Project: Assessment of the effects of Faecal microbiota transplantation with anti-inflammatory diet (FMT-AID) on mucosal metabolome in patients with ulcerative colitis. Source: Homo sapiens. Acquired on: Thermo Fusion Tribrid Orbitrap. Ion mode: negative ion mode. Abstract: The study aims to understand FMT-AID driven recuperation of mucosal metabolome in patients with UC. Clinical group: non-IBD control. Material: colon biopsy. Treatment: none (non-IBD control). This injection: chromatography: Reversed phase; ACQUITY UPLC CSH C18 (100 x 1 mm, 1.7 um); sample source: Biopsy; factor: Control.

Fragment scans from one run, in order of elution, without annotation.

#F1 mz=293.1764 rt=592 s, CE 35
71.0130(3), 79.9567(4),
96.9595(15), 136.0884(3),
177.0911(3), 192.1146(11),
193.1588(8), 205.1224(4),
218.0938(2), 220.1458(42),
221.1536(100), 236.1043(63),
249.1849(5), 261.1485(2),
293.1769(36)

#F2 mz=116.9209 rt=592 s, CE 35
99.9252(100), 100.9253(12)

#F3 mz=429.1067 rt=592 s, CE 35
100.9329(1), 102.9561(3),
125.8725(35), 126.8803(44),
183.8780(1), 303.2316(1),
361.1904(3), 391.2415(10),
429.1037(100)

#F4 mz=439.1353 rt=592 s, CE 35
90.9037(10), 91.9115(20),
92.9193(3), 106.8986(3),
112.9849(33), 134.8933(8),
135.0303(3), 148.9089(19),
148.9999(4), 159.9736(2),
162.9246(4), 202.9560(4),
203.9637(8), 216.9713(3),
243.9950(3), 257.0025(3),
259.2416(7), 284.0260(3),
303.2316(71), 371.2186(82),
393.1277(9), 395.1427(100),
439.1329(19)

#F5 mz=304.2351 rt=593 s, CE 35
83.0495(1), 205.1950(1),
206.1985(3), 232.2139(1),
259.2420(1), 260.2453(14),
286.2244(1), 304.2349(100)

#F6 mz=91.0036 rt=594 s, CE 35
50.6758(100), 52.2223(92),
54.6186(94), 56.1682(90),
72.8924(88), 74.4900(90),
78.7325(91), 79.1108(90),
84.1726(98)

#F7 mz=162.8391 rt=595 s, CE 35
88.9042(1), 91.0547(30),
111.0049(1), 118.0293(2),
118.9917(4), 119.0694(2),
134.0873(1), 139.0599(1),
159.0625(2), 162.8382(100)

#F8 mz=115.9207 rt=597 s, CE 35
83.9303(2), 99.9252(100),
115.9200(83)

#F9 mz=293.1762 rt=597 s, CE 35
71.0132(3), 79.9566(6),
96.9595(30), 136.0886(8),
147.0802(2), 177.0912(3),
192.1147(10), 193.1590(18),
205.1220(5), 220.1458(46),
221.1536(100), 236.1043(66),
249.1844(10), 293.1770(72)

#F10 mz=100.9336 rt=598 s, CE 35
59.5245(40), 60.6196(38),
64.6152(37), 65.9490(39),
68.1718(36), 69.6316(37),
92.5970(45), 96.6943(44),
100.9328(100)

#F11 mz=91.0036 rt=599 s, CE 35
53.3347(86), 58.9643(85),
60.1860(80), 64.3085(100),
87.8959(87), 88.1108(79)

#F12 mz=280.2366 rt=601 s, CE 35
173.4661(2), 280.2350(100)

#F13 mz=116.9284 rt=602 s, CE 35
99.9251(100), 100.9253(12),
116.9278(88)

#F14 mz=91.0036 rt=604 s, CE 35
52.6467(93), 54.8259(100),
64.1944(88), 69.7844(93),
75.6302(87)

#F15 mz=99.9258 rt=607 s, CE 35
53.1541(8), 55.3840(9),
70.3997(9), 99.9252(100)

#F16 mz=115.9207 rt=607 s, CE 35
99.9252(100), 115.9199(96)

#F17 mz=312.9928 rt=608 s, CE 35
91.0216(5), 127.1121(3),
136.9091(4), 157.0861(3),
171.1016(3), 181.1224(2),
183.0113(4), 184.0145(3),
185.0072(7), 185.1174(16),
199.1330(6), 201.1122(2),
213.0118(16), 215.1276(3),
241.0067(18), 267.1953(7),
269.0015(100), 277.2166(5),
295.2265(15), 312.9907(10)

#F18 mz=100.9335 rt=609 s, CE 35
50.5007(39), 55.8352(44),
57.0947(42), 57.6301(41),
69.4883(43), 76.3492(39),
77.6398(39), 77.6795(38),
80.5407(42), 91.4785(50),
96.2488(45), 100.9329(100)

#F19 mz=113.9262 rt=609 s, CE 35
50.3489(7), 51.2529(6),
59.5340(7), 66.1450(7),
75.7175(7), 96.1635(6),
97.9307(100), 100.6300(6),
113.9254(97)

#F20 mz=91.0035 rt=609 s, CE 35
53.0556(92), 53.7138(95),
54.4951(97), 54.8275(86),
56.3169(89), 59.8535(85),
60.9862(100), 87.9400(88)

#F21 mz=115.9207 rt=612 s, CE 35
99.9252(100), 115.9199(93)

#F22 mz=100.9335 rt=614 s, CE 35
83.9302(57), 100.9330(100)

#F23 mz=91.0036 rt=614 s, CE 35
52.6919(84), 54.1133(97),
68.5428(88), 84.3800(100)

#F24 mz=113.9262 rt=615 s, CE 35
56.9852(6), 97.9307(100),
113.9255(91)

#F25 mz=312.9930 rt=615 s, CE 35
91.0215(4), 159.9717(13),
183.0113(4), 184.0145(3),
185.0072(8), 213.0117(10),
241.0065(16), 267.1955(4),
267.2318(3), 269.0014(100),
295.2263(3), 312.9909(13)

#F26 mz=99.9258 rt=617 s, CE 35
50.9244(12), 52.9471(9),
56.0237(8), 79.9995(11),
80.1071(9), 99.9251(100)

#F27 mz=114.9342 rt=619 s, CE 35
50.8857(8), 54.7751(8),
67.0556(7), 91.4974(8),
97.9307(100), 98.7970(8),
108.2194(8), 112.5240(8),
114.9333(99)

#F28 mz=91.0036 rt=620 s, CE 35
60.0606(94), 61.9027(95),
64.0680(100), 75.1005(92)

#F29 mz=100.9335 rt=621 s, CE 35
61.5894(30), 75.9324(31),
88.4001(35), 89.4012(28),
91.4493(38), 100.9328(100)

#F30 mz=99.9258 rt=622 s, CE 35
52.6422(8), 53.6967(10),
66.8250(10), 95.5770(8),
99.9251(100)

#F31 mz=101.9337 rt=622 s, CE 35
70.9323(100), 85.9929(89),
87.9364(95), 88.0716(94)

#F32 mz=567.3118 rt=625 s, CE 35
100.9330(100), 130.9435(61)

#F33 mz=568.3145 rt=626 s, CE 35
100.9330(100), 101.9331(37),
130.9434(57), 131.9433(21),
283.2629(22), 303.2316(8),
500.2763(6), 508.3384(15)

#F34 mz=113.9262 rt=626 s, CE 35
54.0930(5), 79.5241(5),
80.7638(5), 85.7588(6),
92.2566(5), 97.9307(100),
103.7284(5), 111.0976(6),
113.9255(81)

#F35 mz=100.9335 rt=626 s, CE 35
57.0420(28), 58.0611(29),
100.9329(100)

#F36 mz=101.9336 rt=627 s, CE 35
53.2649(83), 56.5491(77),
58.9960(79), 76.2544(90),
77.3520(100), 80.3740(81),
85.0609(94), 87.0725(81)

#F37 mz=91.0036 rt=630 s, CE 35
54.7531(87), 66.6956(100),
70.9100(78), 76.1825(79),
79.0742(96), 83.5632(70),
84.8511(81)

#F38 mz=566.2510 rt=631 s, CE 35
78.9585(4), 140.0111(4),
196.0373(4), 203.1795(3),
214.0475(8), 257.2263(22),
281.2490(4), 301.2159(100),
498.2604(99), 506.3228(4),
566.2437(5)

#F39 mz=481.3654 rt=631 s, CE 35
78.9585(7), 96.9595(22),
140.0109(3), 152.9947(3),
196.0371(7), 197.0404(2),
214.0474(3), 253.2161(2),
283.2629(32), 284.2663(100),
307.2627(6), 401.3419(2),
409.3093(12), 419.3515(3),
435.3577(9), 437.3614(3)

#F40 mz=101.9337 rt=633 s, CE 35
50.7029(87), 51.5559(76),
60.3948(78), 61.5099(100),
62.5191(82), 75.3779(93),
94.9059(88)

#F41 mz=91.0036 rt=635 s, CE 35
53.9857(92), 56.4199(88),
56.4247(92), 58.5882(88),
63.8726(98), 63.9309(83),
77.6781(90), 80.8472(100),
83.2703(89), 85.1725(85)

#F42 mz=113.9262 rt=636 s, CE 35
97.9307(90), 101.0107(5),
113.9255(100)

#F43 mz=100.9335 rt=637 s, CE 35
91.9288(32), 100.9329(100)

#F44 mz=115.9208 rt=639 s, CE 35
99.9252(100), 115.9200(89)

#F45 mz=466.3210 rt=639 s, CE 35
78.9585(27), 80.9627(4),
122.0005(1), 140.0110(14),
141.0143(3), 142.0153(4),
152.9950(2), 154.9992(1),
196.0371(14), 197.0407(7),
198.0414(7), 267.2690(6),
268.2717(7), 269.2749(11),
404.2637(1), 405.2663(4),
466.3190(100)

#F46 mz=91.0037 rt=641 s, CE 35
50.8187(99), 51.8233(92),
52.9362(90), 53.9215(90),
55.0758(94), 56.8680(96),
87.2181(100), 89.2874(99)

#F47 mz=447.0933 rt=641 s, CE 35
61.9879(2), 94.9964(21),
96.9921(40), 98.9877(3),
105.0171(32), 107.0129(7),
115.0013(4), 133.0119(18),
135.0074(9), 152.9837(6),
153.0178(3), 155.0137(39),
167.0353(3), 173.0242(15),
175.0199(28), 201.0189(3),
211.0049(9), 231.0116(14),
251.0178(2), 279.2309(5),
309.0396(16), 311.0351(28),
311.1678(6), 329.0454(100),
381.0794(2), 401.0847(48),
403.3560(2), 429.3005(3)

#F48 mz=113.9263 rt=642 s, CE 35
50.8448(4), 54.7577(4),
72.3684(4), 92.2683(4),
95.5193(3), 97.9307(100),
98.5227(4), 113.9255(88)

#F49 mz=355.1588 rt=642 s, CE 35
84.9381(16), 99.9252(16),
100.9330(22), 115.9200(2),
116.9278(94), 293.1565(4),
311.1670(9), 355.1566(100)

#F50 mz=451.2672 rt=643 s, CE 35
78.9584(8), 100.9329(3),
140.0110(5), 167.0104(3),
196.0370(9), 197.0399(2),
253.2162(36), 254.2195(100),
283.2633(37), 451.2621(35)

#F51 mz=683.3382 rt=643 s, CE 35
100.9330(100), 130.9434(54),
172.9906(2)
